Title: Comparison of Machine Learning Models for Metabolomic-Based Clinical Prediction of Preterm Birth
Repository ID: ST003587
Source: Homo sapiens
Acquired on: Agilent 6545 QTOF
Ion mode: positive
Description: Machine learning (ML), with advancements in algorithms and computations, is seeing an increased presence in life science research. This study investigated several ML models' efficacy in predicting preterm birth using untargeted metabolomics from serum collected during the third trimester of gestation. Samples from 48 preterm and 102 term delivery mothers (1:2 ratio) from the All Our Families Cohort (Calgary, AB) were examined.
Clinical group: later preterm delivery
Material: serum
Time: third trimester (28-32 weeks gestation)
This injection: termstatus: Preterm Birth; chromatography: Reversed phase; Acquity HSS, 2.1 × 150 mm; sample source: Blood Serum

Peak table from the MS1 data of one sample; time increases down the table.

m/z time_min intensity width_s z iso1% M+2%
105.954 6.61 2.8e2 6 - - -
387.234 6.62 5.1e2 5 - - -
305.134 6.63 2.8e2 3 - - -
565.354 6.64 7.7e2 9 1 35 -
121.966 6.64 2.7e2 3 - - -
134.118 6.64 3.1e2 4 - - -
120.980 6.65 3.8e2 55 - - -
401.167 6.67 6.4e2 3 - - -
100.112 6.67 3.0e2 2 - - -
227.125 6.68 5.5e2 4 - - -
109.101 6.68 6.3e2 3 - - -
142.562 6.68 4.9e2 4 - - -
89.940 6.68 3.5e2 5 - - -
311.146 6.69 5.6e2 21 - - -
74.975 6.69 3.1e2 3 - - -
69.515 6.69 3.1e2 3 - - -
327.177 6.69 7.8e2 11 - - -
609.380 6.69 7.7e2 9 - - -
653.406 6.69 6.8e2 7 - - -
943.987 6.72 2.7e2 4 - - -
360.211 6.73 4.2e2 10 - - -
271.115 6.74 8.6e2 5 - - -
375.234 6.74 3.7e2 6 - - -
295.151 6.75 6.1e2 8 - - -
697.432 6.75 3.5e2 8 - - -
134.118 6.76 3.5e2 16 - - -
253.140 6.77 4.6e2 5 - - -
382.224 6.78 5.6e2 9 - - -
237.109 6.78 5.3e2 11 - - -
105.953 6.78 3.6e2 14 - - -
177.088 6.78 3.2e2 4 - - -
237.146 6.79 9.0e2 5 - - -
261.110 6.79 2.6e2 2 - - -
334.237 6.80 1.1e3 3 - - -
226.974 6.80 6.6e2 3 - - -
251.125 6.80 4.2e2 8 - - -
219.174 6.80 5.0e2 6 - - -
404.237 6.81 5.8e2 9 - - -
193.120 6.81 5.7e2 5 - - -
369.187 6.83 2.9e2 4 - - -
210.146 6.83 8.4e2 4 - - -
249.146 6.83 4.0e2 4 - - -
118.943 6.83 3.4e2 6 - - -
426.250 6.84 4.6e2 9 - - -
188.164 6.84 3.4e2 3 - - -
111.968 6.84 3.1e2 4 - - -
448.263 6.85 5.2e2 8 - - -
112.966 6.85 3.8e2 8 - - -
86.517 6.87 3.1e2 3 - - -
470.275 6.89 3.1e2 3 - - -
315.177 6.89 7.0e2 3 - - -
89.940 6.89 3.4e2 13 - - -
301.198 6.91 7.0e2 6 - - -
230.175 6.91 7.8e2 5 - - -
323.145 6.91 4.7e2 9 - - -
259.053 6.91 3.7e2 2 - - -
241.075 6.92 6.5e2 3 - - -
203.128 6.92 5.7e2 3 - - -
185.117 6.92 9.5e2 4 - - -
111.967 6.92 2.8e2 2 - - -
271.151 6.94 5.6e2 4 - - -
241.119 6.94 3.5e2 2 - - -
198.186 6.95 2.7e2 3 - - -
158.153 6.96 4.0e2 3 - - -
339.140 6.96 3.8e2 6 - - -
251.162 6.96 2.8e2 3 - - -
279.039 6.97 4.5e2 2 - - -
111.968 6.97 2.5e2 2 - - -
193.119 6.99 3.4e2 3 - - -
77.998 7.00 2.5e2 2 - - -
313.160 7.00 4.0e2 3 - - -
124.087 7.01 2.7e2 5 - - -
265.104 7.01 3.7e2 3 - - -
61.508 7.01 3.7e2 5 - - -
237.109 7.01 3.6e2 3 - - -
209.151 7.02 4.2e2 4 - - -
121.966 7.02 2.2e2 2 - - -
253.141 7.03 6.1e2 4 - - -
283.151 7.04 3.2e2 2 - - -
233.115 7.05 4.7e2 7 - - -
339.140 7.05 3.1e2 2 - - -
80.993 7.05 3.0e2 22 - - -
101.949 7.05 5.1e2 91 - - -
117.960 7.05 3.3e2 13 - - -
105.954 7.05 2.9e2 8 - - -
118.942 7.05 2.6e2 5 - - -
112.966 7.06 3.5e2 15 - - -
56.964 7.06 2.9e2 4 - - -
74.975 7.06 3.4e2 2 - - -
122.097 7.07 3.6e2 2 - - -
943.987 7.07 2.5e2 4 - - -
249.146 7.07 4.5e2 22 - - -
292.152 7.07 3.0e2 3 - - -
236.162 7.09 8.5e2 9 - - -
105.954 7.10 2.8e2 5 - - -
279.156 7.10 1.2e3 4 - - -
253.104 7.10 6.2e2 5 - - -
251.125 7.10 3.7e2 6 - - -
254.173 7.10 3.0e2 2 - - -
623.396 7.11 5.2e2 9 - - -
